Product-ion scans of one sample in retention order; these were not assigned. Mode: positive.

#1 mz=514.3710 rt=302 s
Major (over 33%): m/z 104.080, 514.370
Moderate (8 to 33%): m/z 132.077
Minor (up to 8%): m/z 105.042, 105.086, 218.061, 319.212, 335.181, 511.350, 512.345

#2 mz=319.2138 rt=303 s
Major (over 33%): m/z 301.200, 317.167, 319.214
Moderate (8 to 33%): m/z 110.949, 128.962, 135.056, 179.124
Minor (up to 8%): m/z 97.940, 277.099, 310.126

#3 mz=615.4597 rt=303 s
Major (over 33%): m/z 319.214
Moderate (8 to 33%): m/z 301.202, 320.217
Minor (up to 8%): m/z 302.205, 321.220

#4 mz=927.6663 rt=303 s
Major (over 33%): m/z 335.180, 341.197, 353.191, 595.403
Moderate (8 to 33%): m/z 317.169, 336.183, 354.195, 596.406, 613.413, 631.424

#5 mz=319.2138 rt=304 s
Major (over 33%): m/z 123.055, 179.123
Moderate (8 to 33%): m/z 265.167, 319.215
Minor (up to 8%): m/z 107.060, 128.960, 137.072, 180.124, 261.215, 317.171

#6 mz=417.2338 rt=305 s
Major (over 33%): m/z 98.956, 154.988
Moderate (8 to 33%): m/z 81.040, 95.058, 105.044, 109.075, 121.077, 123.092, 161.111, 263.222

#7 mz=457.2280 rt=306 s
Major (over 33%): m/z 194.984, 337.264, 457.227
Moderate (8 to 33%): m/z 120.941, 335.179, 338.269, 377.256, 439.215
Minor (up to 8%): m/z 176.972, 359.246

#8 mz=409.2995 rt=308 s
Major (over 33%): m/z 130.025, 147.054
Moderate (8 to 33%): m/z 84.015, 129.041, 391.292
Minor (up to 8%): m/z 83.030, 95.057, 107.060, 186.088, 373.280

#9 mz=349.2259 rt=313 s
Major (over 33%): m/z 349.226
Minor (up to 8%): m/z 209.096, 304.249, 322.263, 347.212, 347.260

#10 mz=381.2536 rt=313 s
Major (over 33%): m/z 347.260, 381.252
Moderate (8 to 33%): m/z 123.067, 157.079, 219.168, 329.249, 348.265, 379.288
Minor (up to 8%): m/z 251.161, 330.250

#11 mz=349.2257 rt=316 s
Major (over 33%): m/z 349.225
Minor (up to 8%): m/z 95.059, 121.075, 140.038, 197.113, 209.096, 291.139, 291.220, 347.169, 347.247

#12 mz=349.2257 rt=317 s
Major (over 33%): m/z 349.225
Moderate (8 to 33%): m/z 329.245, 347.261
Minor (up to 8%): m/z 105.040, 187.133, 219.170, 262.210

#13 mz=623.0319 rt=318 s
Major (over 33%): m/z 540.005, 623.032
Moderate (8 to 33%): m/z 331.946, 393.965, 413.971, 415.965, 455.982, 475.991, 477.985, 558.015

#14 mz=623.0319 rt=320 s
Major (over 33%): m/z 477.985, 540.003, 623.031
Moderate (8 to 33%): m/z 393.964, 413.970, 415.967, 455.983, 475.990, 541.006, 558.015

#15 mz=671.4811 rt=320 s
Major (over 33%): m/z 671.479
Minor (up to 8%): m/z 184.053, 232.189, 293.205, 301.251, 313.264, 329.284, 467.316, 468.309, 575.501

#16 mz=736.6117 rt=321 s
Major (over 33%): m/z 474.375, 733.488, 736.610
Moderate (8 to 33%): m/z 236.134, 475.378, 498.377, 734.491
Minor (up to 8%): m/z 293.201, 456.364, 599.506

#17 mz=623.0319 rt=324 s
Major (over 33%): m/z 540.003, 623.031
Moderate (8 to 33%): m/z 331.946, 393.963, 413.971, 415.968, 455.981, 475.991, 477.986, 558.014

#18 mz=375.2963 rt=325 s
Major (over 33%): m/z 157.079, 209.114, 235.132, 249.150, 250.156, 251.164, 375.296
Moderate (8 to 33%): m/z 211.130, 223.131, 234.124

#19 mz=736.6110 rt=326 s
Major (over 33%): m/z 474.375, 736.611
Moderate (8 to 33%): m/z 236.134, 475.377, 498.376, 733.489, 734.495
Minor (up to 8%): m/z 456.364, 499.378, 599.504

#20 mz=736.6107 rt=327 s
Major (over 33%): m/z 474.375, 736.610
Moderate (8 to 33%): m/z 236.133, 475.380, 498.378, 733.490
Minor (up to 8%): m/z 456.364, 499.379, 599.500, 734.497

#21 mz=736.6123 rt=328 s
Major (over 33%): m/z 474.375, 736.610
Moderate (8 to 33%): m/z 236.134, 475.378, 498.374, 733.489
Minor (up to 8%): m/z 335.210, 456.363, 499.379, 599.504

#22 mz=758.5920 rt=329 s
Major (over 33%): m/z 184.054, 575.502, 671.523, 672.527, 758.593
Moderate (8 to 33%): m/z 576.503, 673.531, 684.553
Minor (up to 8%): m/z 674.541, 685.560

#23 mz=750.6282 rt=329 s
Major (over 33%): m/z 750.628
Moderate (8 to 33%): m/z 236.133, 488.391, 489.392, 498.376
Minor (up to 8%): m/z 422.299, 467.312, 470.386, 480.366, 748.606

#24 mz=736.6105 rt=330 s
Major (over 33%): m/z 474.375, 736.612
Moderate (8 to 33%): m/z 236.133, 475.377, 498.375
Minor (up to 8%): m/z 144.079, 456.363, 480.364, 499.378, 733.488

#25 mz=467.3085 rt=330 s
Major (over 33%): m/z 467.308
Moderate (8 to 33%): m/z 465.295
Minor (up to 8%): m/z 137.074, 161.111, 277.201, 295.215, 369.182, 447.280, 449.299, 450.302

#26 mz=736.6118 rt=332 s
Major (over 33%): m/z 474.375, 736.610
Moderate (8 to 33%): m/z 236.134, 475.377, 498.374
Minor (up to 8%): m/z 456.366, 480.363, 499.377, 599.506, 733.484

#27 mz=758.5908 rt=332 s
Major (over 33%): m/z 184.054, 671.524, 672.526, 758.592
Moderate (8 to 33%): m/z 498.377, 575.501, 576.506, 673.533, 684.551
Minor (up to 8%): m/z 685.560

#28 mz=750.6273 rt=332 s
Major (over 33%): m/z 750.628
Moderate (8 to 33%): m/z 236.134, 488.392, 498.376
Minor (up to 8%): m/z 470.381, 480.369, 489.393, 490.402, 499.377, 748.609

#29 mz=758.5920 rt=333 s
Major (over 33%): m/z 184.053, 671.523, 672.528, 758.593
Moderate (8 to 33%): m/z 575.504, 576.508, 673.533, 684.558
Minor (up to 8%): m/z 674.535, 685.556

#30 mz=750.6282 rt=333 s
Major (over 33%): m/z 750.628
Moderate (8 to 33%): m/z 488.390, 498.375
Minor (up to 8%): m/z 236.133, 470.384, 480.368, 481.369, 489.393, 490.396, 499.380

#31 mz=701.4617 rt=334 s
Major (over 33%): m/z 600.504, 701.462
Moderate (8 to 33%): m/z 109.075, 229.128, 353.223, 409.246, 601.511, 603.545, 699.446
Minor (up to 8%): m/z 335.240

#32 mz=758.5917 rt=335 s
Major (over 33%): m/z 184.054, 671.525, 672.527, 758.594
Moderate (8 to 33%): m/z 575.502, 576.507, 673.536, 684.556, 685.557
Minor (up to 8%): m/z 674.536

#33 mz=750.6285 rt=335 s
Major (over 33%): m/z 750.628
Moderate (8 to 33%): m/z 488.392, 498.377
Minor (up to 8%): m/z 236.133, 470.379, 474.373, 480.365, 489.393, 499.375, 500.384

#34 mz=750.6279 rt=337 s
Major (over 33%): m/z 750.628
Moderate (8 to 33%): m/z 488.391, 498.376
Minor (up to 8%): m/z 144.080, 236.135, 470.383, 471.383, 480.365, 489.392, 499.376

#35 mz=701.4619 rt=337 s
Major (over 33%): m/z 701.463
Moderate (8 to 33%): m/z 335.213, 600.509, 601.513, 603.527, 699.444
Minor (up to 8%): m/z 184.053, 293.196, 333.194, 391.235

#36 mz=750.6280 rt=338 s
Major (over 33%): m/z 750.627
Moderate (8 to 33%): m/z 488.391, 489.396, 498.377
Minor (up to 8%): m/z 236.135, 437.190, 438.191, 470.381, 480.365, 499.379

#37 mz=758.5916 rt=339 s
Major (over 33%): m/z 184.054, 671.524, 672.527, 758.594
Moderate (8 to 33%): m/z 333.229, 449.298, 451.314, 575.501, 673.536, 684.558

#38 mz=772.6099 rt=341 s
Major (over 33%): m/z 685.538, 686.543, 772.606
Moderate (8 to 33%): m/z 687.544, 698.573
Minor (up to 8%): m/z 184.053, 415.277, 467.309, 699.575, 713.543

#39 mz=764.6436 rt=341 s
Major (over 33%): m/z 502.407, 764.642
Moderate (8 to 33%): m/z 236.133, 498.375, 500.390, 576.504, 674.542, 761.610, 762.628
Minor (up to 8%): m/z 503.408

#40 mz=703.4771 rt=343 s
Major (over 33%): m/z 703.476
Moderate (8 to 33%): m/z 335.210, 391.238, 701.462
Minor (up to 8%): m/z 317.196, 336.215, 392.239, 409.250, 577.374, 603.534

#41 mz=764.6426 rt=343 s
Major (over 33%): m/z 762.625, 764.643
Moderate (8 to 33%): m/z 236.135, 498.376, 500.389, 502.408, 503.411, 576.506, 674.541, 761.609

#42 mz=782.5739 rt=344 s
Major (over 33%): m/z 184.054
Moderate (8 to 33%): m/z 697.541, 699.555, 782.577
Minor (up to 8%): m/z 185.058, 207.980, 698.546, 700.559, 712.589

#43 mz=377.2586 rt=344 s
Major (over 33%): m/z 377.257
Moderate (8 to 33%): m/z 157.079, 235.134, 249.149
Minor (up to 8%): m/z 130.978, 195.097, 209.114, 236.141, 250.160, 375.296

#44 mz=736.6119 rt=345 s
Major (over 33%): m/z 474.374, 736.611
Moderate (8 to 33%): m/z 236.134, 475.379, 498.375
Minor (up to 8%): m/z 377.259, 378.261, 456.364, 499.380, 733.488

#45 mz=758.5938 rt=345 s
Major (over 33%): m/z 671.524, 672.527, 758.592
Moderate (8 to 33%): m/z 184.054, 575.501, 673.537, 684.554
Minor (up to 8%): m/z 415.275, 674.538, 685.559

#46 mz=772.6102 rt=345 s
Major (over 33%): m/z 685.540, 686.543, 772.607
Moderate (8 to 33%): m/z 671.488, 672.493, 687.548, 698.570, 699.575, 769.470
Minor (up to 8%): m/z 703.479

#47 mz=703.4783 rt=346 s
Major (over 33%): m/z 703.477
Moderate (8 to 33%): m/z 701.462
Minor (up to 8%): m/z 335.210, 336.215, 391.234, 392.241, 563.359, 577.368, 578.369, 603.534

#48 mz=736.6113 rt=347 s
Major (over 33%): m/z 474.375, 736.611
Moderate (8 to 33%): m/z 236.134, 475.378, 498.376
Minor (up to 8%): m/z 456.364, 480.366, 499.380, 500.384, 599.507

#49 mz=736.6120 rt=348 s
Major (over 33%): m/z 474.376, 736.611
Moderate (8 to 33%): m/z 236.134, 475.377, 498.376
Minor (up to 8%): m/z 456.362, 480.365, 499.380, 500.390, 599.502

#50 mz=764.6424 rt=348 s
Major (over 33%): m/z 762.626, 764.643
Moderate (8 to 33%): m/z 236.135, 498.375, 500.391, 502.407, 503.413
Minor (up to 8%): m/z 499.379, 674.542, 761.604

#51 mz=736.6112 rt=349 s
Major (over 33%): m/z 474.375, 736.610
Moderate (8 to 33%): m/z 236.134, 475.378, 498.376
Minor (up to 8%): m/z 144.079, 456.363, 480.363, 499.378, 599.502

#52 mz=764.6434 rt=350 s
Major (over 33%): m/z 764.643
Moderate (8 to 33%): m/z 236.134, 498.375, 500.391, 502.408, 503.410, 762.627
Minor (up to 8%): m/z 499.379, 576.504, 674.541

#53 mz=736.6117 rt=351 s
Major (over 33%): m/z 474.376, 736.611
Moderate (8 to 33%): m/z 236.134, 475.379, 498.376
Minor (up to 8%): m/z 456.363, 480.366, 499.379, 500.387, 599.503

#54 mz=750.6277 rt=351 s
Major (over 33%): m/z 750.627
Moderate (8 to 33%): m/z 236.134, 488.391, 498.376
Minor (up to 8%): m/z 144.079, 470.378, 480.366, 489.394, 491.371, 499.379

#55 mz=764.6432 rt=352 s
Major (over 33%): m/z 762.626, 764.643
Moderate (8 to 33%): m/z 236.134, 498.377, 500.392, 502.408, 503.411
Minor (up to 8%): m/z 576.507, 674.538, 761.612

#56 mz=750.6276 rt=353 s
Major (over 33%): m/z 750.627
Moderate (8 to 33%): m/z 236.134, 488.391, 489.396, 498.376
Minor (up to 8%): m/z 144.080, 470.379, 474.372, 480.362, 499.381

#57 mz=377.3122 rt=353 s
Major (over 33%): m/z 157.079, 159.095, 377.312
Moderate (8 to 33%): m/z 107.059, 142.054, 149.110, 158.083, 171.097, 251.164
Minor (up to 8%): m/z 160.099

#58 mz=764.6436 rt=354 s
Major (over 33%): m/z 764.643
Moderate (8 to 33%): m/z 236.134, 498.376, 500.391, 502.407, 503.411, 674.539, 761.611, 762.627
Minor (up to 8%): m/z 499.379

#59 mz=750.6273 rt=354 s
Major (over 33%): m/z 750.628
Moderate (8 to 33%): m/z 236.134, 488.391, 489.395, 498.377
Minor (up to 8%): m/z 470.379, 480.365, 481.365, 490.397, 499.380

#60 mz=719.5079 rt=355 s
Major (over 33%): m/z 719.509
Moderate (8 to 33%): m/z 621.486
Minor (up to 8%): m/z 120.942, 367.239, 575.501, 599.503, 600.510, 622.491, 716.483, 717.491

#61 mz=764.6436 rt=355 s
Major (over 33%): m/z 502.408, 762.629, 764.643
Moderate (8 to 33%): m/z 236.134, 498.376, 500.394, 503.410
Minor (up to 8%): m/z 499.380, 674.537, 761.610

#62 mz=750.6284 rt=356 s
Major (over 33%): m/z 750.628
Moderate (8 to 33%): m/z 236.134, 488.391, 489.395, 498.378
Minor (up to 8%): m/z 470.380, 480.365, 490.397, 499.380, 617.460

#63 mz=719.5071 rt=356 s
Major (over 33%): m/z 719.509
Moderate (8 to 33%): m/z 599.503, 621.487, 622.489
Minor (up to 8%): m/z 120.941, 367.237, 575.508, 600.503, 601.509, 717.493

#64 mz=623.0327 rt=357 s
Major (over 33%): m/z 540.004, 623.032
Moderate (8 to 33%): m/z 331.946, 393.963, 413.970, 415.966, 455.981, 475.989, 477.985, 558.013

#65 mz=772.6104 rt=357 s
Major (over 33%): m/z 685.540, 686.544, 772.608
Moderate (8 to 33%): m/z 687.544, 698.571
Minor (up to 8%): m/z 184.054, 407.308, 415.277, 434.357, 699.572

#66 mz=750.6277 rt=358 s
Major (over 33%): m/z 750.628
Moderate (8 to 33%): m/z 488.391, 498.375
Minor (up to 8%): m/z 236.134, 470.379, 480.364, 489.396, 499.380, 617.451, 618.462

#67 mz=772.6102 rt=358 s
Major (over 33%): m/z 685.540, 686.542, 772.609
Moderate (8 to 33%): m/z 687.542, 698.571
Minor (up to 8%): m/z 415.277, 688.551, 699.579, 700.575, 713.538

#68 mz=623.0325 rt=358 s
Major (over 33%): m/z 540.005, 623.033
Moderate (8 to 33%): m/z 331.944, 393.964, 413.970, 415.967, 455.982, 475.993, 477.985, 558.014

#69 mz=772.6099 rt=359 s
Major (over 33%): m/z 685.539, 686.544, 772.609
Moderate (8 to 33%): m/z 687.550, 698.571
Minor (up to 8%): m/z 184.054, 415.275, 434.356, 699.574

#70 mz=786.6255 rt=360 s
Major (over 33%): m/z 184.054, 699.555, 700.559, 786.624
Moderate (8 to 33%): m/z 697.539, 698.543, 701.563, 712.587, 713.590, 784.608

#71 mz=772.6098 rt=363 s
Major (over 33%): m/z 685.539, 686.543, 772.608
Moderate (8 to 33%): m/z 687.545, 698.571, 699.573
Minor (up to 8%): m/z 184.054, 405.292, 415.277

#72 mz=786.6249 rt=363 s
Major (over 33%): m/z 184.054, 699.556, 786.626
Moderate (8 to 33%): m/z 185.057, 697.539, 698.542, 700.561, 712.589, 784.606
Minor (up to 8%): m/z 701.565

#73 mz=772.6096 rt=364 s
Major (over 33%): m/z 685.541, 686.543, 772.608
Moderate (8 to 33%): m/z 687.548, 698.573
Minor (up to 8%): m/z 184.054, 415.275, 669.545, 699.576, 714.540

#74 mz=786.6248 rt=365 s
Major (over 33%): m/z 184.054, 699.555, 786.623
Moderate (8 to 33%): m/z 185.058, 697.540, 698.541, 700.557, 712.586, 784.604
Minor (up to 8%): m/z 701.561

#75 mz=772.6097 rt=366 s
Major (over 33%): m/z 685.539, 686.542, 772.610
Moderate (8 to 33%): m/z 184.053, 687.545, 698.570
Minor (up to 8%): m/z 405.289, 415.277, 699.577, 769.463

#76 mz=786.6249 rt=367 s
Major (over 33%): m/z 184.054, 699.557, 786.624
Moderate (8 to 33%): m/z 185.058, 697.539, 698.545, 700.558, 712.584, 784.604
Minor (up to 8%): m/z 701.561

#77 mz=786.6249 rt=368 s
Major (over 33%): m/z 184.054, 699.555, 786.625
Moderate (8 to 33%): m/z 685.503, 697.538, 698.543, 700.559, 701.561, 712.590, 784.606

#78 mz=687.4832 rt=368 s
Major (over 33%): m/z 687.482
Minor (up to 8%): m/z 335.210, 336.209, 391.238, 547.358, 561.369, 575.505, 576.509, 684.457, 685.466

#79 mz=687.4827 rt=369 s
Major (over 33%): m/z 687.482
Minor (up to 8%): m/z 335.211, 336.213, 375.246, 391.237, 547.356, 575.495, 576.512, 684.451, 685.462

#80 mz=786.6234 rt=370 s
Major (over 33%): m/z 184.054, 699.554, 700.560, 786.625
Moderate (8 to 33%): m/z 185.057, 685.503, 697.537, 698.541, 712.586, 784.602

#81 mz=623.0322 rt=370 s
Major (over 33%): m/z 540.003, 623.030
Moderate (8 to 33%): m/z 331.942, 393.964, 413.972, 415.968, 455.984, 475.990, 477.986, 558.014

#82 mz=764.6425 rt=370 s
Major (over 33%): m/z 764.643
Moderate (8 to 33%): m/z 236.134, 498.375, 500.391, 502.407, 503.411, 762.627
Minor (up to 8%): m/z 480.364, 499.381, 674.541

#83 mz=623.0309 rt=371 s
Major (over 33%): m/z 540.003, 623.033
Moderate (8 to 33%): m/z 393.963, 413.971, 415.966, 455.983, 475.991, 477.984, 558.014
Minor (up to 8%): m/z 331.945

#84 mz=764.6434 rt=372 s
Major (over 33%): m/z 764.642
Moderate (8 to 33%): m/z 236.133, 498.377, 500.390, 502.408, 503.410, 762.628
Minor (up to 8%): m/z 491.370, 674.539, 761.609

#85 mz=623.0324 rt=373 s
Major (over 33%): m/z 477.984, 540.003, 623.032
Moderate (8 to 33%): m/z 331.943, 393.963, 413.969, 415.967, 455.983, 475.989, 558.014

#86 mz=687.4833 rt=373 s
Major (over 33%): m/z 687.483
Moderate (8 to 33%): m/z 335.211, 685.464
Minor (up to 8%): m/z 336.214, 391.238, 392.245, 547.365, 575.501, 587.396, 684.449

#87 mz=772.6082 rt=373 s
Major (over 33%): m/z 685.540, 686.544, 772.609
Moderate (8 to 33%): m/z 184.053, 687.544, 698.576
Minor (up to 8%): m/z 415.276, 669.550, 688.558, 699.579

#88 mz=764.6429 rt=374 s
Major (over 33%): m/z 764.643
Moderate (8 to 33%): m/z 236.134, 498.375, 500.390, 502.407, 503.411, 674.539, 761.611, 762.626
Minor (up to 8%): m/z 499.382

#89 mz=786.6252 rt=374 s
Major (over 33%): m/z 184.054, 699.555, 700.558, 786.624
Moderate (8 to 33%): m/z 697.540, 698.542, 701.562, 712.587, 784.608
Minor (up to 8%): m/z 713.589

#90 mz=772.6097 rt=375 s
Major (over 33%): m/z 685.540, 686.542, 772.609
Moderate (8 to 33%): m/z 184.054, 687.546, 698.569
Minor (up to 8%): m/z 405.289, 415.276, 699.574, 700.575

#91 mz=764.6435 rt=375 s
Major (over 33%): m/z 764.643
Moderate (8 to 33%): m/z 236.134, 498.377, 500.391, 502.408, 503.411, 762.628
Minor (up to 8%): m/z 499.380, 674.541, 761.611

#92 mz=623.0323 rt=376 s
Major (over 33%): m/z 477.984, 540.005, 623.032
Moderate (8 to 33%): m/z 393.965, 413.969, 415.967, 455.983, 475.988, 541.007, 558.015

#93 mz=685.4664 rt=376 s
Major (over 33%): m/z 685.466
Minor (up to 8%): m/z 317.197, 335.210, 339.180, 373.227, 391.241, 545.346, 559.359, 622.026, 683.446

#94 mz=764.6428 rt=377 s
Major (over 33%): m/z 764.643
Moderate (8 to 33%): m/z 236.134, 498.376, 500.391, 502.408, 503.411, 762.627
Minor (up to 8%): m/z 499.379, 674.542, 761.613

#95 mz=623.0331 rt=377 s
Major (over 33%): m/z 477.984, 540.004, 623.031
Moderate (8 to 33%): m/z 331.943, 393.963, 413.971, 455.981, 475.990, 541.005, 558.016

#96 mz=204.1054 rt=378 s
Major (over 33%): m/z 98.069, 158.096
Moderate (8 to 33%): m/z 90.025, 102.028
Minor (up to 8%): m/z 160.056, 163.078

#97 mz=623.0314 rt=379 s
Major (over 33%): m/z 540.003, 623.032
Moderate (8 to 33%): m/z 393.961, 413.970, 415.964, 455.983, 475.987, 477.986, 541.004, 558.014

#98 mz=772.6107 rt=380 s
Major (over 33%): m/z 184.054, 685.539, 772.610
Moderate (8 to 33%): m/z 686.539, 687.501, 687.539, 698.567, 699.577
Minor (up to 8%): m/z 589.523, 599.505

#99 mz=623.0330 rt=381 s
Major (over 33%): m/z 477.987, 540.004, 623.032
Moderate (8 to 33%): m/z 393.963, 413.970, 415.966, 455.984, 475.990, 541.007, 558.015

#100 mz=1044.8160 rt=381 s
Major (over 33%): m/z 736.612, 737.615, 1044.813
Moderate (8 to 33%): m/z 474.372, 738.618, 758.595
Minor (up to 8%): m/z 475.374, 498.378, 499.378, 760.607

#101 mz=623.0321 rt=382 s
Major (over 33%): m/z 540.004, 623.031
Moderate (8 to 33%): m/z 393.963, 413.969, 415.967, 455.983, 475.988, 477.986, 541.008, 558.016

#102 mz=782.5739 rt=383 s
Major (over 33%): m/z 184.054, 699.557
Moderate (8 to 33%): m/z 599.502, 697.541, 698.543, 700.558
Minor (up to 8%): m/z 185.057, 207.980, 712.591, 782.576

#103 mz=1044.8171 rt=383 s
Major (over 33%): m/z 736.611, 737.616, 1044.818
Moderate (8 to 33%): m/z 474.376, 498.380, 738.616, 758.598
Minor (up to 8%): m/z 475.381, 760.608, 786.624

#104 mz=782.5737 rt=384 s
Major (over 33%): m/z 184.054, 699.555
Moderate (8 to 33%): m/z 599.501, 697.538, 698.544, 700.560
Minor (up to 8%): m/z 185.057, 207.981, 712.587, 782.576

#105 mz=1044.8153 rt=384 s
Major (over 33%): m/z 736.611, 737.617, 1044.813
Moderate (8 to 33%): m/z 474.374, 738.615, 758.592
Minor (up to 8%): m/z 498.375, 739.610, 760.608, 786.621

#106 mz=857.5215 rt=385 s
Major (over 33%): m/z 184.054, 283.007
Moderate (8 to 33%): m/z 284.010, 575.503, 576.502, 577.514, 857.517
Minor (up to 8%): m/z 598.507, 763.428, 854.676

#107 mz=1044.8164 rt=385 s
Major (over 33%): m/z 736.611, 737.613, 1044.814
Moderate (8 to 33%): m/z 474.374, 738.613
Minor (up to 8%): m/z 475.374, 498.374, 758.589, 759.596, 760.604

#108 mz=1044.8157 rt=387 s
Major (over 33%): m/z 736.613, 737.615, 1044.817
Moderate (8 to 33%): m/z 474.373, 738.619, 760.610
Minor (up to 8%): m/z 456.369, 498.372, 758.597, 759.601

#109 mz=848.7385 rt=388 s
Major (over 33%): m/z 848.737
Moderate (8 to 33%): m/z 184.054, 575.505, 584.489, 586.500, 846.715
Minor (up to 8%): m/z 236.131, 498.378, 499.378, 587.510

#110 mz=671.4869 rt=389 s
Major (over 33%): m/z 671.486
Moderate (8 to 33%): m/z 575.503, 576.505
Minor (up to 8%): m/z 239.223, 301.256, 313.266, 329.286, 375.249, 573.487, 669.472

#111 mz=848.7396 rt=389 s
Major (over 33%): m/z 848.740
Moderate (8 to 33%): m/z 184.053, 498.372, 586.503, 846.723
Minor (up to 8%): m/z 480.368, 575.499, 584.490, 585.494, 587.502

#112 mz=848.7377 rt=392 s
Major (over 33%): m/z 848.735
Moderate (8 to 33%): m/z 584.488, 586.501, 587.507, 846.720
Minor (up to 8%): m/z 184.054, 236.136, 276.050, 498.374, 575.503

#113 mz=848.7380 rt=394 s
Major (over 33%): m/z 848.740
Moderate (8 to 33%): m/z 184.055, 586.505, 846.724
Minor (up to 8%): m/z 236.135, 276.051, 498.377, 575.503, 584.482, 845.723

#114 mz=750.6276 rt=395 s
Major (over 33%): m/z 750.627
Minor (up to 8%): m/z 184.054, 460.396, 488.392, 498.372, 573.489, 653.475, 654.481, 655.492, 748.658

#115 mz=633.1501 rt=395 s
Major (over 33%): m/z 633.150
Minor (up to 8%): m/z 151.094, 299.054, 355.057, 356.062, 357.060, 361.017, 630.453, 631.405, 631.452

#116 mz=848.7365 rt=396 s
Major (over 33%): m/z 848.737
Moderate (8 to 33%): m/z 184.055, 236.135, 498.373, 584.485, 586.506, 846.723
Minor (up to 8%): m/z 500.388, 585.492, 587.509

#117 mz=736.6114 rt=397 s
Major (over 33%): m/z 474.375, 736.611
Moderate (8 to 33%): m/z 236.134, 456.364, 475.378, 498.376, 500.391
Minor (up to 8%): m/z 144.079, 480.365, 499.380

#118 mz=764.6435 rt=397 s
Major (over 33%): m/z 762.627, 764.642
Moderate (8 to 33%): m/z 236.134, 498.375, 500.392, 502.407, 503.410
Minor (up to 8%): m/z 499.379, 674.541, 761.612

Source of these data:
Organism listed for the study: Several mushrooms species
Mass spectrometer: impact HD
Study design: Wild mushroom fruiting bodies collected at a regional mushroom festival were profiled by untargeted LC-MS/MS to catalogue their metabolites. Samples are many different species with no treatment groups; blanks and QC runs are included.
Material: mushroom fruiting body tissue
Setting: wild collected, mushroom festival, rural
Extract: methanol
Title: Mount Pisgah Mushrooms 2019 Samples
Keywords: Mushrooms, Mount Pisgah
